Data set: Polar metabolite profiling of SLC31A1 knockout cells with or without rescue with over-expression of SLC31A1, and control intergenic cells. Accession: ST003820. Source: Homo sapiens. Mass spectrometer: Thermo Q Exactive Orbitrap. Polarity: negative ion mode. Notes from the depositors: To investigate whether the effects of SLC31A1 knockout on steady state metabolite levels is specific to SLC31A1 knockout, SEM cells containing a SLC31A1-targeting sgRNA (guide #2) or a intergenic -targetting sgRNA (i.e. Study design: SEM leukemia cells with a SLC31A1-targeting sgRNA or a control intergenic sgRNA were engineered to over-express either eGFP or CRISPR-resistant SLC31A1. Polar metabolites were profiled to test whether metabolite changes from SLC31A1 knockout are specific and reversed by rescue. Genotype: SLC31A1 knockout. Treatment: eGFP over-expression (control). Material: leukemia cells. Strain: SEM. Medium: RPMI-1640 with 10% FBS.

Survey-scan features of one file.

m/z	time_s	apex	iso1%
123.993	593	3.0e5	-
125.002	593	3.0e5	-
278.069	594	2.7e5	-
146.051	595	2.3e6	-
174.033	595	1.6e6	-
290.052	595	1.4e6	-
277.085	595	6.7e5	-
145.999	595	6.4e5	-
102.020	595	5.0e5	-
305.080	595	4.4e5	27
262.057	595	4.3e5	-
226.049	595	4.2e5	-
317.112	595	4.2e5	-
289.085	595	3.7e5	-
174.088	595	3.6e5	-
349.019	595	2.9e5	-
134.046	596	3.2e6	-
132.030	596	3.0e6	-
186.041	596	1.3e6	-
200.056	596	9.1e5	-
201.052	596	8.8e5	-
131.083	596	6.1e5	-
336.046	596	3.5e5	-
381.543	596	3.1e5	44
320.063	596	2.8e5	-
204.051	596	2.7e5	-
192.051	598	4.8e5	-
231.062	598	4.7e5	-
190.036	598	4.1e5	-
869.186	598	3.9e5	-
278.060	598	3.5e5	-
86.025	598	3.3e5	-
154.994	598	3.1e5	-
686.122	599	2.4e6	29
334.059	599	9.9e5	-
137.041	599	3.5e6	-
250.057	599	2.6e6	11
75.009	599	2.5e6	-
335.043	599	2.4e6	-
300.049	599	9.6e5	-
481.040	599	9.1e5	31
334.047	599	6.7e5	-
243.027	599	5.6e5	-
131.035	599	5.3e5	-
343.091	599	5.2e5	-
334.126	599	4.7e5	-
335.062	599	4.6e5	-
352.057	599	4.0e5	-
161.036	599	3.8e5	-
273.966	599	3.7e5	-
248.049	599	3.5e5	-
361.058	599	3.3e5	-
708.103	599	3.1e5	-
260.041	599	2.9e5	-
156.996	599	2.7e5	-
203.020	599	2.7e5	-
430.998	599	2.7e5	-
333.047	599	2.7e5	-
216.992	599	2.6e5	-
277.068	599	2.6e5	-
318.060	601	5.0e5	-
308.062	601	3.4e5	-
326.045	601	2.8e5	-
278.052	601	2.6e5	-
277.057	601	2.2e6	-
362.054	601	1.1e6	-
251.024	601	9.0e5	-
202.036	601	7.0e5	-
197.979	601	5.6e5	-
197.057	601	5.5e5	-
339.959	601	4.9e5	-
245.030	601	4.6e5	-
160.061	601	4.5e5	-
459.066	601	3.7e5	-
153.031	601	3.6e5	-
304.047	601	3.4e5	-
390.082	601	3.0e5	-
168.012	601	2.9e5	-
340.042	601	2.8e5	-
558.065	602	3.4e5	14
790.938	603	3.2e6	31
525.038	603	1.6e6	20
307.065	603	1.5e6	-
354.073	603	1.2e6	9
260.993	603	7.8e5	-
126.020	603	5.3e5	-
275.041	603	4.2e5	-
138.986	603	4.2e5	-
351.037	603	3.2e5	-
502.024	603	3.0e5	-
294.994	604	3.6e5	-
503.085	604	1.4e6	-
568.976	604	7.2e5	30
503.093	604	6.5e5	-
386.980	604	5.8e5	-
412.065	604	4.8e5	-
602.981	604	4.5e5	32
226.083	604	4.3e5	-
144.030	604	3.3e5	-
370.023	604	3.2e5	-
503.105	604	3.2e5	-
394.987	604	3.1e5	-
156.001	604	2.9e5	-
363.057	604	2.8e5	-
256.970	604	2.7e5	-
371.019	605	1.4e6	-
683.055	605	7.7e5	26
697.052	605	4.6e5	18
567.982	606	1.8e6	-
248.984	606	1.4e6	-
192.988	606	9.5e5	-
326.961	606	9.1e5	-
333.023	606	7.3e5	14
212.963	606	7.1e5	-
385.996	606	5.4e5	6
153.990	606	5.3e5	-
212.020	606	4.4e5	-
312.044	606	3.1e5	-
197.003	606	2.8e5	-
558.975	606	2.7e5	-
398.019	607	1.5e6	17
332.039	607	3.9e5	-
435.078	607	2.6e5	-
402.987	607	1.3e6	10
271.932	607	1.3e6	23
346.056	607	9.2e5	-
173.010	607	8.6e5	-
401.991	607	6.8e5	-
268.937	607	6.5e5	-
448.996	607	5.6e5	-
170.998	607	5.6e5	-
197.977	607	5.4e5	-
930.085	607	4.4e5	-
384.977	607	4.4e5	-
178.884	607	4.2e5	-
351.006	607	3.9e5	-
272.930	607	2.7e5	-
365.002	608	3.4e5	-
259.057	609	1.4e6	8
447.991	609	8.1e5	-
274.057	609	6.5e5	-
348.909	609	6.5e5	20
371.064	609	4.9e5	-
274.980	609	4.7e5	-
393.045	609	4.1e5	-
229.012	609	3.2e5	-
466.003	610	1.1e6	23
446.034	610	3.8e5	-
598.037	610	3.3e5	-
199.991	610	6.5e5	-
448.005	610	5.3e5	-
336.070	610	4.3e5	-
248.078	610	4.1e5	-
201.004	610	3.6e5	-
139.015	610	2.7e5	-
487.101	612	7.3e5	16
327.029	612	5.7e5	6
98.025	612	5.4e5	-
259.022	612	3.0e5	-
141.019	614	4.0e5	-
197.996	614	3.9e5	-
405.007	614	3.6e5	-
346.008	615	4.1e5	-
429.058	615	8.3e5	-
277.931	615	7.9e5	-
755.076	615	7.4e5	-
337.106	615	5.0e5	-
313.045	615	4.9e5	-
318.064	615	4.6e5	-
222.062	615	4.2e5	-
277.923	615	3.9e5	-
186.953	615	3.8e5	-
200.986	615	3.0e5	-
205.035	615	2.7e5	-
377.054	616	3.0e5	-
320.080	617	3.5e6	10
251.004	617	3.3e6	2
302.534	617	1.5e6	35
323.029	617	1.3e6	-
319.083	617	8.3e5	-
268.030	617	3.9e5	-
291.053	617	3.8e5	-
318.052	617	2.9e5	-
327.985	618	7.6e5	-
294.050	618	3.6e5	-
328.981	618	3.1e6	15
103.040	618	1.7e6	-
73.030	618	1.3e6	-
359.979	618	6.0e5	19
186.038	618	4.6e5	-
220.046	618	4.5e5	-
248.041	618	4.5e5	-
406.959	618	4.3e5	12
253.047	618	3.7e5	-
229.952	618	3.5e5	-
219.015	618	3.1e5	-
260.934	618	3.0e5	-
258.921	618	2.7e5	-
177.040	618	2.7e5	-
317.033	618	2.7e5	-
